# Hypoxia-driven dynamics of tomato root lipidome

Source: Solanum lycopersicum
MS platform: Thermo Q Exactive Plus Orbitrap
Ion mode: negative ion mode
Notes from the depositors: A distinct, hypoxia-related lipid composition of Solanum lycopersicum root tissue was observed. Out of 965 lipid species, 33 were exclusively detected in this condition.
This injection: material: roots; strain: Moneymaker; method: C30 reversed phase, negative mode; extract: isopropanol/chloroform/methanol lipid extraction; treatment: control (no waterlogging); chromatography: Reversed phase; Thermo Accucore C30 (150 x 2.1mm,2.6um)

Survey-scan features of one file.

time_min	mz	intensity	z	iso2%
13.71	134.8935	4.8e5	-	-
13.71	145.9302	3.8e5	-	-
13.71	199.8505	2.7e5	-	-
13.71	226.9782	2.4e5	-	-
13.71	303.8987	2.1e5	1	-
13.71	102.9306	1.8e5	-	-
13.71	336.8558	1.6e5	-	-
13.71	597.1891	1.5e5	1	-
13.71	129.0545	1.4e5	-	-
13.71	341.8576	1.2e5	-	-
13.71	101.9400	1.2e5	-	-
13.71	342.8552	1.0e5	-	-
13.71	417.8759	8.3e4	-	-
13.71	629.1269	8.2e4	1	-
13.71	721.5030	7.9e4	1	-
13.71	159.8929	7.7e4	-	-
13.71	200.8508	7.2e4	-	-
13.71	335.8562	7.0e4	-	-
13.71	141.0182	7.0e4	-	-
13.74	100.9246	4.5e5	-	-
13.74	259.9008	3.4e5	-	-
13.74	201.8585	2.3e5	-	-
13.74	256.9064	1.6e5	-	-
13.74	136.8905	1.4e5	-	-
13.74	115.9157	1.2e5	-	-
13.74	334.8548	1.2e5	-	-
13.74	159.0405	1.2e5	-	-
13.74	210.9160	1.1e5	-	-
13.74	333.8561	1.1e5	-	-
13.74	198.8638	1.0e5	-	-
13.74	260.8993	1.0e5	-	-
13.74	157.9000	9.9e4	-	-
13.74	160.9345	9.4e4	-	-
13.74	274.8960	9.0e4	-	-
13.74	160.8917	7.8e4	-	-
13.74	330.8573	7.7e4	-	-
13.74	228.9056	6.7e4	-	-
13.74	223.0457	6.1e4	-	-
13.74	810.5275	6.0e4	-	-
13.77	643.1790	2.9e5	1	18
13.77	158.9108	1.1e5	-	-
13.77	181.0862	9.5e4	-	-
13.77	819.5303	7.8e4	1	-
13.77	338.8577	7.3e4	-	-
13.77	112.9895	6.8e4	-	-
13.79	152.0342	8.5e4	-	-
13.79	112.9978	8.0e4	-	-
13.82	764.5461	3.2e5	-	-
13.82	774.5738	7.0e4	1	-
13.85	146.9224	3.3e5	-	-
13.89	870.5494	6.6e4	-	-
13.90	765.5497	1.3e5	1	-
13.93	950.4906	7.1e4	-	-
13.95	756.5190	2.1e5	1	-
13.95	733.5035	6.0e4	1	-
13.95	802.6397	1.1e5	-	-
13.97	951.4906	1.1e5	1	24
14.00	742.5418	9.2e4	-	-
14.00	803.6429	5.9e4	-	-
14.02	112.9803	5.9e4	-	-
14.05	106.8474	6.3e4	-	-
14.10	767.5319	2.5e5	1	15
14.10	891.5455	7.8e4	1	-
14.12	106.8476	1.1e5	-	-
14.16	797.5428	4.1e5	1	12
14.19	717.4721	3.1e5	-	-
14.19	592.5289	6.7e4	1	-
14.19	675.4644	6.0e4	-	-
14.22	835.5350	5.2e5	1	12
14.22	790.5615	2.3e5	1	-
14.22	529.5316	1.6e5	1	-
14.22	840.5767	7.9e4	1	-
14.24	397.3689	3.2e5	1	-
14.24	812.5459	1.3e5	1	19
14.24	687.5223	1.2e5	-	-
14.24	112.9444	1.2e5	-	-
14.24	565.5099	1.1e5	-	-
14.24	127.0388	8.5e4	-	-
14.27	600.5214	2.2e5	1	10
14.27	642.5205	1.7e5	-	-
14.27	158.9675	1.1e5	-	-
14.27	115.9149	8.2e4	-	-
14.30	133.9224	4.8e5	-	-
14.30	673.4729	2.2e5	-	-
14.30	112.9802	1.8e5	-	-
14.30	718.4757	1.3e5	-	-
14.30	688.5122	1.3e5	-	-
14.30	668.5093	8.0e4	-	-
14.32	101.9323	4.5e5	1	-
14.32	114.9327	3.8e5	-	-
14.32	987.6269	2.4e5	1	-
14.32	130.9278	2.3e5	-	-
14.32	112.9459	1.6e5	-	-
14.32	786.5737	1.3e5	1	-
14.32	114.9886	1.2e5	-	-
14.32	115.8782	8.4e4	-	-
14.32	158.9084	8.4e4	-	-
14.32	115.9231	8.2e4	-	-
14.32	158.9802	7.8e4	-	-
14.32	128.9273	7.3e4	-	-
